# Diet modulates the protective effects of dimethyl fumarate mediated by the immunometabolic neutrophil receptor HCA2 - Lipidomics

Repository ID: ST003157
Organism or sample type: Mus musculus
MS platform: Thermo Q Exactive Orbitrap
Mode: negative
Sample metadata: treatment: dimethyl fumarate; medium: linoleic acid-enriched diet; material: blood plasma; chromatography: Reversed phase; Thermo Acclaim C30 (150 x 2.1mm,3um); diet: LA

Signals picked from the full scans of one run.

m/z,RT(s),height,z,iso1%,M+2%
880.609,786,1.1e5,-,-,-
925.601,786,9.7e4,-,-,-
2705.788,786,8.8e4,-,-,-
1984.211,786,8.4e4,-,-,-
1868.194,786,6.0e4,-,-,-
1481.893,789,9.6e5,-,-,-
1104.559,789,9.2e5,1,57,18
1646.230,789,7.4e5,-,-,-
1714.217,789,6.0e5,1,103,58
1172.547,789,4.8e5,1,53,-
361.164,789,4.7e5,1,20,-
1211.802,789,4.1e5,1,58,-
870.669,789,3.4e5,1,55,-
1240.533,789,3.0e5,-,-,-
958.556,789,2.7e5,1,53,-
1059.625,789,2.1e5,1,67,-
1165.795,789,2.1e5,1,82,-
1026.544,789,2.0e5,1,54,-
917.585,789,1.6e5,1,58,-
985.575,789,1.6e5,-,-,-
1094.529,789,1.2e5,-,-,-
896.638,789,9.7e4,-,-,-
1800.205,789,8.8e4,1,92,-
1122.548,789,7.9e4,-,-,-
1162.518,789,7.7e4,-,-,-
866.629,793,7.5e5,1,53,-
860.583,793,5.7e5,1,48,-
1782.205,793,4.7e5,1,99,48
1850.191,793,3.1e5,1,113,59
872.640,793,2.7e5,1,45,-
1918.180,793,2.5e5,1,98,61
1672.247,793,2.5e5,1,115,51
1685.242,793,1.8e5,1,85,-
1618.265,793,1.8e5,-,-,-
1053.561,793,1.5e5,-,-,-
1669.289,793,1.2e5,-,-,-
1549.880,793,1.1e5,1,150,-
1671.228,793,1.1e5,-,-,-
2054.146,793,1.1e5,1,90,70
405.190,793,1.1e5,-,-,-
1737.274,793,9.3e4,-,-,-
934.616,793,8.3e4,-,-,-
818.622,793,8.2e4,-,-,-
992.585,793,8.1e4,-,-,-
2123.140,793,7.1e4,-,-,-
827.568,793,6.0e4,-,-,-
769.624,796,8.7e5,1,42,12
897.634,796,8.7e5,1,59,14
1062.589,796,8.5e5,1,56,-
965.622,796,5.1e5,1,49,-
950.613,796,4.0e5,1,50,-
844.550,796,3.8e5,1,48,-
790.600,796,3.8e5,1,43,-
844.654,796,3.4e5,1,45,-
1033.609,796,2.8e5,1,53,-
1740.232,796,2.2e5,1,86,45
1808.220,796,2.0e5,1,85,-
771.577,796,1.9e5,-,-,-
796.549,796,1.8e5,1,45,-
1018.602,796,1.7e5,1,61,-
1048.805,796,1.7e5,1,57,-
848.595,796,1.6e5,-,-,-
912.538,796,1.5e5,1,56,-
940.629,796,1.5e5,-,-,-
1876.209,796,1.3e5,1,94,-
1986.164,796,1.3e5,1,114,73
1754.240,796,1.3e5,-,-,-
902.650,796,1.2e5,1,55,-
980.524,796,1.2e5,-,-,-
984.567,796,1.2e5,-,-,-
1086.588,796,1.1e5,1,55,-
1008.618,796,1.0e5,-,-,-
916.579,796,1.0e5,-,-,-
1944.199,796,9.9e4,1,99,-
1076.605,796,9.3e4,-,-,-
1821.219,796,9.2e4,1,105,-
1011.590,796,8.0e4,-,-,-
1154.577,796,6.3e4,-,-,-
2012.185,796,5.3e4,-,-,-
842.631,800,8.6e5,1,50,-
1101.596,800,1.5e5,1,73,-
1169.586,800,1.2e5,-,-,-
1121.548,800,9.9e4,-,-,-
782.609,800,9.2e4,-,-,-
873.676,800,8.3e4,-,-,-
1237.573,800,6.7e4,-,-,-
752.563,803,8.0e5,1,45,-
812.546,803,6.1e5,1,48,-
880.534,803,2.8e5,1,54,-
881.679,803,2.7e5,1,52,-
948.521,803,2.1e5,1,56,-
891.603,803,2.1e5,1,64,-
1308.521,803,1.7e5,1,63,-
1241.538,803,1.5e5,-,-,-
1016.507,803,1.4e5,-,-,-
910.618,803,1.3e5,1,43,-
820.552,803,1.3e5,1,63,-
826.564,803,1.1e5,-,-,-
898.583,803,8.9e4,-,-,-
786.648,803,8.7e4,-,-,-
